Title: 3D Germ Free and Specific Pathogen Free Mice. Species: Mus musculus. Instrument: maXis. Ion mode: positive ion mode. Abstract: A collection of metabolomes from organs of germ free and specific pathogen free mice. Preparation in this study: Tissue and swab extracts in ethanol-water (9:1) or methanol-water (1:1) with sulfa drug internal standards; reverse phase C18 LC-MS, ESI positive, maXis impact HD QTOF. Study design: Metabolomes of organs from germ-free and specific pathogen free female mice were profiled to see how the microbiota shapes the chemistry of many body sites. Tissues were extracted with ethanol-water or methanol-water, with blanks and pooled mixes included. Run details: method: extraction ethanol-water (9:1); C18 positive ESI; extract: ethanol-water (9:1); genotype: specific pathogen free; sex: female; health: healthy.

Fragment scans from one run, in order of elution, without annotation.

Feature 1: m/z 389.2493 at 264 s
389.2525;1000 387.2420;148 163.9962;145 98.9781;141 136.9336;139 117.0888;137 176.8947;137 159.0146;132 269.0674;132 144.9949;130 131.0890;128 262.1122;128 132.9894;126 282.9900;126 322.3810;119 331.1449;115 82.1095;110 340.9580;106 372.9326;104 294.9925;101 133.0696;99 346.8672;99 149.0198;95 297.1096;95 371.9621;95 190.9180;90 278.0791;86 293.1211;84

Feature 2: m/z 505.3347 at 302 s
505.3329;1000 109.0702;187 390.9492;177 323.0128;166 296.8799;145 282.8862;129 345.3729;124 315.1973;122 313.0377;117 364.2848;117 135.0072;115 126.0470;113 503.6116;113 255.1400;111 466.3343;111 255.0829;108 388.9982;106 447.0576;106 463.2530;99 275.1893;97 191.1020;94 279.0544;92 372.9708;92 337.2132;90 422.1952;90 468.2939;90 274.9388;83 295.1835;83

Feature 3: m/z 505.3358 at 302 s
505.3316;1000 351.1751;144 453.6980;107 193.1438;102 105.0676;101 133.0490;101 218.9074;95 229.0755;95 276.1698;94 305.9981;94 187.1519;85 298.9697;84 301.8949;79 359.1394;73 169.9838;72 263.0045;72 296.8459;72 277.3206;69 353.9932;69 356.8977;66 427.2015;66 144.9662;65 196.1250;65 279.1542;65 284.1617;65 264.8937;63 272.8499;63 295.0915;63

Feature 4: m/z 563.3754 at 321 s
563.3765;1000 373.1976;152 321.1615;144 319.1413;117 342.1519;117 236.9585;109 283.9271;102 250.0820;99 367.8407;97 207.7822;96 230.1447;92 260.3131;92 394.1948;89 331.1774;88 155.0144;86 337.1112;86 181.0939;84 483.2613;84 494.2079;84 525.8217;84 131.0844;81 184.0729;76 323.1310;76 368.9968;76 275.1203;75 487.0359;73 370.9162;70 253.1311;68

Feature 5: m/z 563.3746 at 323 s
563.3748;1000 166.1209;112 184.0744;110 359.1806;105 342.2069;100 171.1025;96 465.1075;95 229.0874;93 329.1690;93 373.0822;91 172.8831;90 299.1586;90 289.0985;88 326.9871;88 227.0310;86 303.9151;86 230.8569;79 255.1400;79 350.9920;79 140.0683;78 291.1910;78 367.0556;76 506.3410;76 279.0810;74 271.7673;73 293.9928;73 413.1724;73 271.2072;68

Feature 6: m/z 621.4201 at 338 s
621.4138;1000 291.7614;176 145.0979;166 413.6860;161 322.1955;154 449.3010;154 104.1065;151 198.9804;151 521.1554;147 474.0416;144 226.0648;142 483.1084;142 85.0297;139 230.1327;139 164.9191;137 353.1634;135 115.9559;132 412.9020;130 387.9485;127 424.2812;127 504.4420;125 519.1586;123 215.1065;120 515.8820;118 305.0670;115 279.1409;108 184.0781;106 255.8742;103

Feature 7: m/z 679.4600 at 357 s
679.4605;1000 275.3382;128 184.0734;102 259.0864;102 567.4714;102 195.9610;101 517.0435;99 165.1618;97 116.9599;92 503.3893;92 198.0675;90 354.8468;89 102.0999;87 406.9779;87 239.0902;82 374.1471;82 459.0150;82 569.2587;80 573.9916;78 266.9556;77 296.0555;77 463.1938;77 596.9285;77 197.0198;75 427.9417;75 433.0271;75 431.6548;73 296.1479;72

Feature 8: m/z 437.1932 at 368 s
437.1918;1000 337.2094;141 125.0113;124 331.9408;124 198.0587;117 385.7391;115 104.0877;108 339.7951;106 350.0172;104 360.8400;104 107.0821;97 155.0044;93 330.9384;91 64.0196;90 337.1108;90 158.0209;88 329.1797;88 409.1736;88 420.1472;88 414.1061;86 329.3528;84 333.3149;84 377.0627;84 411.0052;82 283.0366;80 211.0613;79 258.9612;79 313.2099;79

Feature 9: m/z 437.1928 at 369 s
437.1921;1000 303.1217;90 245.8965;57 391.1441;54 199.0811;51 241.9815;49 272.8595;49 207.0147;48 245.8373;48 150.9819;45 367.1963;45 385.0717;43 164.0011;43 311.1482;40 259.1019;38 270.0723;37 115.0030;37 258.9259;37 275.1002;37 307.1151;37 374.1463;37 198.9577;36 243.0991;36 113.1389;35 304.1264;35 312.9004;35 120.9924;34 184.0725;34

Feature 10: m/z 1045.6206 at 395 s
520.3407;1000 521.3359;542 544.3384;416 542.3221;386 566.3267;178 567.3281;173 546.3540;171 522.3473;164 591.3260;158 546.3069;157 307.9446;128 1040.6577;116 543.3288;112 440.6916;109 518.7346;109 619.3087;109 548.2860;107 526.3773;105 568.3367;105 104.1081;100 559.3875;100 543.3215;98 609.1355;98 505.1872;96 369.7834;93 521.4451;91 504.3208;89 681.3075;89

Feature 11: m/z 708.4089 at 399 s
184.0722;1000 185.0766;115 708.4081;107 464.7650;71 98.9825;70 391.2393;69 308.0951;63 496.3935;63 395.2771;61 592.1006;61 301.9917;59 144.1918;56 497.3551;55 548.3758;55 465.3909;54 480.9569;54 520.2165;54 283.1005;53 504.3305;53 363.2119;52 415.4994;52 313.2700;51 322.0100;51 705.3535;51 104.1107;50 295.9938;50 357.9350;50 96.0811;49

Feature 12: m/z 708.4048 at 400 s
184.0729;1000 708.4092;175 147.0991;158 503.0180;154 213.0499;151 438.7532;151 496.3415;142 86.0923;140 656.3801;140 591.3163;135 340.2935;128 124.9980;126 268.1450;126 301.1212;124 358.1074;121 313.2731;119 706.3874;119 148.0989;117 185.0960;117 354.1610;117 373.1625;117 478.3134;117 689.3630;117 185.0740;114 337.1180;114 391.2376;112 557.3253;112 643.2712;112

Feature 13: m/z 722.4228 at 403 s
184.0721;1000 391.2414;140 496.3609;86 494.7653;78 221.1485;77 156.0508;76 252.0918;73 221.0864;71 581.4689;69 673.4192;69 720.3905;69 264.2957;68 411.2075;68 707.3720;67 104.1041;66 534.2748;66 572.2973;65 676.2180;65 172.0896;64 385.2497;64 159.0098;63 462.3129;63 147.1211;62 405.2233;62 255.0800;61 580.2090;60 85.0260;58 186.0930;58

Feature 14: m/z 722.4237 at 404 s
184.0732;1000 722.4133;131 185.0753;121 357.2101;119 143.9221;109 684.1649;87 720.3301;85 139.0702;83 333.1975;83 313.2734;81 146.9932;78 255.0861;77 441.1512;77 331.2678;71 534.2513;71 459.0442;70 306.9167;68 422.7142;68 315.2821;67 668.3572;67 697.0941;66 195.1518;65 468.2036;65 643.1660;65 372.0348;63 372.1652;63 390.1872;62 402.2831;62

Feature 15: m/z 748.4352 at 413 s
184.0726;1000 748.4380;306 185.0789;129 209.0877;108 402.2070;107 184.1041;106 564.5334;103 125.0027;100 145.1049;97 743.2527;95 746.6165;95 349.2923;91 74.9351;89 136.0625;89 128.0590;87 413.2281;87 360.2285;85 391.2517;84 631.4980;84 709.0106;84 86.0979;83 367.2620;80 560.3188;80 339.2912;77 581.2090;77 285.9165;76 714.1807;76 186.0763;74

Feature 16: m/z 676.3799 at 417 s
184.0740;1000 617.3004;361 535.3619;220 301.1325;204 124.9994;166 133.0675;163 473.2981;163 519.3017;156 674.4156;156 438.3091;154 202.1110;152 278.2287;152 398.6678;150 307.1158;145 185.0694;141 120.0957;136 359.0457;136 321.1905;131 405.8120;131 573.3206;127 298.1389;125 196.1420;120 512.2411;120 509.1639;118 521.3649;118 616.2126;113 393.0675;111 420.1360;111

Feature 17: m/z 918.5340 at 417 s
184.0737;1000 916.5115;212 914.5700;146 177.0933;139 496.3251;139 918.5344;137 256.0940;128 880.5025;123 658.3647;113 900.5594;111 185.0752;109 403.1255;108 519.3153;104 882.4866;102 253.0145;101 423.2138;101 635.3168;101 720.4522;99 623.4529;97 859.5052;97 905.5031;95 672.3781;94 816.5285;94 80.9483;90 435.1934;90 605.3214;90 884.5322;90 642.5271;89

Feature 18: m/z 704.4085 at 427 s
184.0727;1000 645.3292;227 185.0872;136 561.3729;126 646.3317;125 704.4139;125 416.9357;117 644.3175;113 355.1955;112 357.2365;112 247.2363;108 185.0660;107 199.0789;107 196.1087;102 501.3627;100 563.3869;99 156.9761;97 203.0759;97 264.1086;95 425.3063;95 477.5069;92 283.9980;90 700.4219;90 186.0770;89 441.2566;89 52.0424;87 187.0571;87 267.2710;85

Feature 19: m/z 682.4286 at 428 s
184.0732;1000 632.3880;182 185.0736;144 355.8547;70 633.4025;69 376.1607;58 253.2578;54 82.9475;53 680.3510;53 187.0787;52 485.1513;52 184.1107;49 557.2633;49 124.9960;48 140.0755;47 448.1518;47 501.3131;47 512.0698;47 639.2927;45 665.3654;45 420.1276;44 253.0681;42 355.1913;42 541.3355;42 640.2714;42 643.2727;42 349.2447;42 497.3243;42

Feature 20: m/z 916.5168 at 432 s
184.0728;1000 185.0758;369 916.5217;293 900.5130;189 86.1036;170 109.8564;170 912.6246;170 914.5237;170 395.1311;168 816.4542;161 914.5729;161 547.2362;158 300.7564;151 631.8589;149 882.5781;149 871.0589;147 662.3435;144 215.0804;137 583.3068;137 149.9703;135 660.2068;135 862.4969;135 872.5438;135 340.3020;132 904.6234;132 255.2102;130 397.1805;130 902.5047;130

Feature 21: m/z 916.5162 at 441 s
184.0734;1000 623.3132;220 914.5115;173 339.2866;164 912.5507;156 899.5124;154 496.3306;149 341.3096;141 620.3840;139 732.4335;139 883.5114;139 211.1368;137 435.2885;137 104.1068;136 880.5005;132 916.5284;124 287.0240;117 597.4385;113 222.0866;109 535.2908;109 786.4360;109 225.0439;107 785.3962;107 732.3259;105 243.0748;104 207.0552;102 689.3959;102 342.3140;100

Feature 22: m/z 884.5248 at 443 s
184.0729;1000 884.5191;148 810.2402;99 81.0717;96 665.4110;96 882.4768;95 866.5115;91 163.0786;87 868.6111;87 868.5291;85 185.0746;83 680.3800;83 223.0948;80 116.0779;79 141.0676;77 229.0815;77 313.2701;77 366.0207;77 440.4711;77 283.0101;76 554.2239;75 270.2229;73 324.1144;73 522.2769;73 867.1612;73 341.2976;72 779.4184;72 464.3878;71

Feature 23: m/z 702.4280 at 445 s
184.0736;1000 702.4280;134 185.0774;102 340.3455;96 201.1004;89 349.2394;86 313.2843;83 293.2472;79 368.2833;77 453.7490;77 522.3497;74 89.0576;73 464.4566;73 465.3095;72 146.9789;70 377.2254;70 442.1165;70 288.9265;68 353.2981;68 328.3332;66 363.9852;66 573.2344;66 104.1041;65 159.1978;65 249.1651;65 459.3002;65 656.0046;65 619.1713;64

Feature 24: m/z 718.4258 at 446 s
184.0729;1000 397.2304;259 718.4321;247 373.2386;196 185.0784;186 313.2681;179 184.1215;112 125.0027;100 577.3781;100 375.2493;96 140.0744;94 109.1014;93 199.0339;93 579.3969;93 87.0487;90 481.2319;90 716.4482;90 86.0944;87 307.0669;86 379.1043;86 247.2080;84 268.1327;81 580.4055;81 583.0760;81 383.2764;80 466.2536;80 716.4880;80 102.8787;78

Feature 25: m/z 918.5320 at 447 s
184.0730;1000 546.3531;673 918.5317;341 185.0780;325 547.3574;260 525.3702;208 857.4867;194 914.4720;192 488.2876;166 899.5147;166 121.0669;162 817.4246;147 915.5499;147 373.1321;146 240.1022;141 512.2446;139 769.8907;135 104.1060;131 340.2938;131 339.3008;127 898.5032;127 333.1663;123 548.3786;123 663.2792;123 95.0918;121 311.2361;119 637.1156;119 646.4116;119

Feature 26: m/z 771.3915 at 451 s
511.3619;1000 184.0734;554 512.3631;412 104.1055;168 155.0120;145 341.3105;124 493.3619;113 172.0714;105 246.1027;103 397.2410;101 231.9457;95 301.1426;95 245.0993;94 513.3815;94 125.0027;92 171.0640;92 251.1364;92 133.1041;87 185.0756;87 305.2060;85 411.2961;85 514.4025;85 547.3571;84 596.3602;84 126.0606;82 227.0852;81 339.3561;81 421.3303;79

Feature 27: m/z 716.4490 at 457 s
184.0740;1000 184.1017;172 716.4397;133 455.3370;99 185.0585;88 265.1041;86 116.8523;84 135.0883;84 165.9725;83 282.1581;83 220.0383;75 415.6817;75 256.9342;72 555.3665;72 164.0116;71 183.0789;71 250.2645;71 397.2516;70 211.0963;69 104.1041;68 186.0820;68 363.2839;68 225.8646;67 340.0924;67 439.3424;67 444.1250;67 700.4049;67 603.3854;65

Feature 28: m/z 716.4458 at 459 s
184.0728;1000 439.3392;353 716.4514;200 341.2992;173 185.0761;165 375.0776;141 658.3124;109 606.3722;99 713.4324;99 242.2229;93 364.2580;90 516.3831;90 274.1023;89 241.0703;87 403.1487;87 535.3270;87 503.9508;86 623.3128;86 457.3549;84 534.3340;84 397.2910;83 441.3455;83 125.0626;81 177.0136;81 207.9942;80 278.1417;80 361.9663;80 659.3655;80

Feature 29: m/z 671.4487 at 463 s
184.0733;1000 347.2195;965 348.2237;424 477.3605;323 478.3551;296 350.3031;227 610.3155;192 530.4778;182 341.3018;177 172.0820;172 109.0662;158 145.9951;153 585.2818;153 375.2419;150 534.4041;150 387.3465;143 95.0903;140 499.1840;140 599.2431;140 240.1181;138 368.2457;138 489.3598;138 319.2129;133 401.1604;130 497.3780;130 164.9142;128 488.3274;128 349.2253;123

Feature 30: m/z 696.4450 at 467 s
184.0735;1000 439.3425;277 366.3002;110 646.4100;91 185.0782;85 184.0190;78 341.3109;72 555.3527;68 440.4174;62 646.3571;58 694.4317;58 319.1594;57 694.4802;55 511.3407;53 331.2032;52 222.0896;52 341.1089;52 440.3439;52 343.1901;49 347.2083;49 395.3249;48 558.3973;48 646.7412;48 86.0954;47 97.0990;47 209.1256;47 245.1433;47 349.2448;47

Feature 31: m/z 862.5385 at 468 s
184.0741;1000 862.5406;183 860.5231;90 327.1027;81 313.2808;73 842.5068;70 845.5358;68 203.8243;67 603.3841;67 613.4129;67 85.0646;65 682.4201;65 177.1065;64 537.4042;64 143.0889;62 340.3568;62 478.3320;62 746.4229;61 605.4191;60 718.4102;59 319.3193;58 518.3191;56 489.3683;55 184.0382;54 677.4545;54 184.0215;53 831.5415;53 282.2853;52

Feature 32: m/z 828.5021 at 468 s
184.0736;1000 313.2776;147 185.0773;137 313.1825;128 644.3827;107 689.4745;81 161.0139;80 808.4509;79 611.3272;77 355.2964;74 356.1925;73 533.3796;73 481.1972;71 753.2979;70 310.1995;69 444.1904;69 255.1882;68 394.2891;68 520.3168;68 826.5137;68 666.4476;67 125.0028;66 467.3489;66 123.0436;64 205.1148;64 461.3349;64 611.4157;64 226.0770;63

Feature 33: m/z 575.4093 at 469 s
575.4124;1000 375.2400;167 184.0703;141 271.1194;127 573.4301;125 129.1391;120 245.1122;118 304.1757;116 228.9795;111 284.8930;111 140.0662;109 247.2455;109 265.2663;109 573.3522;109 250.1673;106 339.2831;106 535.1439;106 537.7729;104 519.3198;101 345.1779;99 215.1651;97 255.1088;97 527.3459;97 475.3415;94 511.4270;94 338.2513;92 309.7200;87 293.0058;85

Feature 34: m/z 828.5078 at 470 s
184.0744;1000 313.2727;205 339.2872;174 826.5163;165 100.9901;153 104.1325;153 771.3501;153 355.2849;139 578.4387;137 187.0895;133 669.4617;131 282.0981;128 222.1073;124 223.1484;122 125.0249;118 462.3097;118 652.4609;116 707.0971;116 793.4891;116 341.3107;115 641.3834;115 161.0945;113 307.7743;113 251.1963;111 147.0753;109 475.3455;109 647.4821;107 132.0878;105

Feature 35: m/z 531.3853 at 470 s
531.3851;1000 202.9765;134 331.2211;132 415.1106;118 220.1681;112 162.0674;110 153.1122;103 250.2048;99 529.4891;99 233.0794;97 233.0099;94 297.2401;94 371.1807;86 372.1042;77 247.1204;75 295.2010;75 72.8777;74 440.0459;74 49.9641;72 369.0086;72 523.0634;72 415.0378;70 458.9638;68 504.3486;68 496.0041;64 481.9297;62 347.2378;61 529.1365;57

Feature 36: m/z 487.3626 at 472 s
487.3613;1000 478.3239;111 184.0758;102 142.0755;99 169.0137;95 200.9598;84 485.3578;84 345.0378;80 249.0871;73 277.1822;73 284.9167;70 401.2203;62 368.9595;60 241.9421;58 316.1589;58 239.2381;56 367.0604;55 407.1790;55 81.0701;51 369.1046;51 285.7159;49 463.4897;49 343.1904;48 191.0173;40

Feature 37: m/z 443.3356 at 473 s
443.3352;1000 225.1635;161 125.0006;137 149.1335;129 286.0990;116 140.9900;114 86.0594;112 158.1039;112 299.2316;110 179.0085;102 307.2205;102 93.0733;101 342.7155;99 399.2278;97 304.2522;93 240.1059;91 253.0494;91 137.1340;89 184.0794;85 191.1245;83 199.9522;82 273.1133;78 342.9916;76 244.8511;72 368.1504;72 407.1389;72 239.0229;70 123.0503;66

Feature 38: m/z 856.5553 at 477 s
184.0719;1000 853.5396;223 185.0791;164 854.5375;147 797.5093;137 442.3174;116 856.5576;113 211.0473;107 339.2921;99 155.0072;97 494.3411;96 174.0982;94 103.9096;92 766.4431;92 307.2202;87 667.4460;87 783.3199;86 135.1000;85 840.5421;85 318.1091;83 125.0583;79 339.2292;79 496.3452;79 714.3576;79 758.3911;79 520.3620;78 671.5173;78 196.1280;76

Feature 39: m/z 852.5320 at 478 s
184.0736;1000 852.5239;275 834.5406;220 283.2210;154 87.0988;132 670.4203;132 617.3625;130 725.3922;128 185.0899;126 369.2989;124 402.9616;116 653.4667;116 833.6862;116 791.4914;112 797.8857;112 496.3523;110 686.4137;110 745.4398;110 850.5120;110 270.1578;108 727.3209;108 797.4473;108 705.4067;106 793.4891;106 848.4095;106 243.1863;104 695.4636;104 780.5515;104

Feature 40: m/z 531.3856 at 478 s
531.3896;1000 401.2715;143 160.8373;137 164.9166;126 221.1071;122 209.1137;109 206.9007;107 489.2230;107 157.0506;105 471.2372;95 464.2340;92 259.1984;90 333.2465;90 367.2049;90 192.0019;88 375.7714;86 89.0576;84 235.2117;84 528.8303;80 266.0372;78 356.2073;78 529.3881;78 363.2121;76 448.1181;76 363.0795;71 528.4098;71 341.3015;67 327.9875;65

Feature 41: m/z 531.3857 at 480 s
531.3906;1000 184.0729;138 245.2927;130 235.1325;101 259.0577;99 467.3488;97 232.1639;94 308.6678;94 120.9687;92 135.0792;92 408.9534;92 448.2697;88 511.1797;88 319.1843;86 489.2891;86 74.9283;85 429.2793;81 117.0911;74 447.2855;72 502.3464;72 474.1460;68 373.1750;66 405.2115;66 187.1467;62 337.1919;62 425.0149;61 395.2735;59 461.0488;59

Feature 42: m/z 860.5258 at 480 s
184.0748;1000 185.0806;224 860.5306;213 718.4438;118 844.5423;115 407.3591;99 842.5239;95 86.0946;90 492.3454;90 176.9980;89 673.4900;87 820.4999;87 858.5017;87 490.3538;85 155.0196;82 308.2908;81 482.3315;78 663.3698;78 436.2472;77 464.8040;77 840.5040;77 336.1159;75 495.3095;75 552.3215;75 411.2036;73 493.3648;73 555.3716;73 725.5209;73

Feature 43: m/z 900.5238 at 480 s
184.0729;1000 897.5600;188 185.0791;138 158.8519;127 714.4958;113 880.5807;111 145.1100;101 748.4353;97 782.5524;97 663.1677;90 718.4172;89 407.3511;87 462.3943;87 889.2405;87 507.3443;86 203.0757;85 401.2677;83 475.5407;83 627.5417;81 425.2735;78 515.3725;78 884.4954;76 888.4997;76 517.3329;75 884.5316;75 677.4698;74 755.3942;74 278.1557;72

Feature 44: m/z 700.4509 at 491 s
184.0726;1000 124.9990;111 700.4525;97 468.3592;91 175.1516;84 224.1560;83 439.3396;81 515.3708;80 455.3003;76 185.0775;75 217.0908;72 189.9828;69 104.1082;67 87.1025;65 168.9178;65 161.0240;63 173.0820;62 332.2261;62 230.0967;61 698.4420;61 331.2294;60 355.2288;60 392.3228;60 655.3585;60 377.3337;59 425.3304;59 643.3938;57 697.8037;57

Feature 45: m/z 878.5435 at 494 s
184.0721;1000 185.0746;177 718.4598;150 858.4997;138 819.4607;135 878.5417;133 859.5318;130 112.0739;115 860.5339;115 496.3364;110 341.3512;107 225.0738;106 646.4058;106 876.5237;106 107.0844;101 565.4041;101 875.5137;101 237.1424;100 350.8999;100 874.5363;98 792.4203;97 454.1940;95 868.5207;95 420.9756;94 579.3812;94 657.4976;94 691.4611;94 615.4231;92

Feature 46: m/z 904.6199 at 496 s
184.0735;1000 185.0762;175 902.5249;166 788.4414;131 900.5052;124 87.0488;119 115.0752;114 256.0749;113 678.3965;113 620.3795;111 88.0494;108 145.0856;104 331.2214;103 341.2632;101 724.5685;101 183.8573;97 322.1888;96 900.5452;94 224.8890;92 333.9221;92 784.3665;92 679.5361;91 95.0900;89 340.1808;87 768.4038;87 341.2978;86 837.2952;86 292.0641;84

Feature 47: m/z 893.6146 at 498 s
184.0731;1000 893.6124;686 890.5561;333 185.0740;222 537.3926;179 295.0102;161 877.5432;161 549.3362;156 876.5164;156 106.0543;149 208.0004;145 377.3051;140 656.4130;140 341.3075;138 227.1335;136 76.9551;134 213.1145;134 673.9825;134 778.4768;134 845.4257;134 891.5813;131 248.0779;127 454.3258;127 478.3326;127 375.2480;124 589.4058;124 621.4052;124 163.1830;122

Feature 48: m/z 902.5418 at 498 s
184.0736;1000 698.5031;143 340.3607;141 697.1955;121 716.4372;121 902.5511;111 646.4486;110 104.1022;104 115.0865;104 488.5248;100 242.2854;99 331.2433;94 727.4666;94 183.0954;93 383.1718;93 899.4246;93 606.3835;91 675.4541;91 888.4962;91 143.0819;89 729.4113;89 222.0987;88 831.5707;88 185.0723;86 752.4366;86 339.2797;85 401.6982;85 524.3743;85

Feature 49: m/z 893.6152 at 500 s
184.0739;1000 893.6133;317 341.3035;182 491.3800;173 208.0023;158 889.6708;146 165.1338;144 355.9936;123 833.4602;123 133.9886;118 671.4865;118 199.1489;111 211.1022;109 539.4198;104 132.1039;102 854.5469;102 890.5005;102 313.3478;101 422.2614;101 774.4050;101 831.5529;101 892.0258;101 66.9129;97 873.5486;97 890.5601;95 872.5741;94 191.1381;92 696.9272;92

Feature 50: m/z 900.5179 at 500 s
184.0745;1000 189.1590;174 632.4140;113 898.5662;113 537.3928;109 618.2620;109 459.2451;108 713.5042;106 175.1201;104 668.4046;104 802.4797;104 496.3276;99 608.4103;99 576.8004;93 837.5173;91 866.5359;91 896.5976;91 441.2521;89 598.2845;89 896.5566;89 897.5667;89 177.1144;88 461.2363;88 635.4269;88 465.3098;86 676.3218;86 694.4049;86 313.2658;84

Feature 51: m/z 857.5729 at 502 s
184.0734;1000 854.5531;151 836.5295;92 853.5233;81 855.5547;65 854.6607;61 185.0692;59 86.0981;54 173.0100;54 96.8994;49 695.4747;49 89.8794;46 660.4219;46 111.0997;45 154.0855;45 680.4952;45 120.1437;44 186.1067;44 326.2298;44 597.4390;44 261.1545;42 334.2928;42 340.2249;42 367.2812;42 477.3851;42 618.4007;42 839.5583;42 87.0989;41
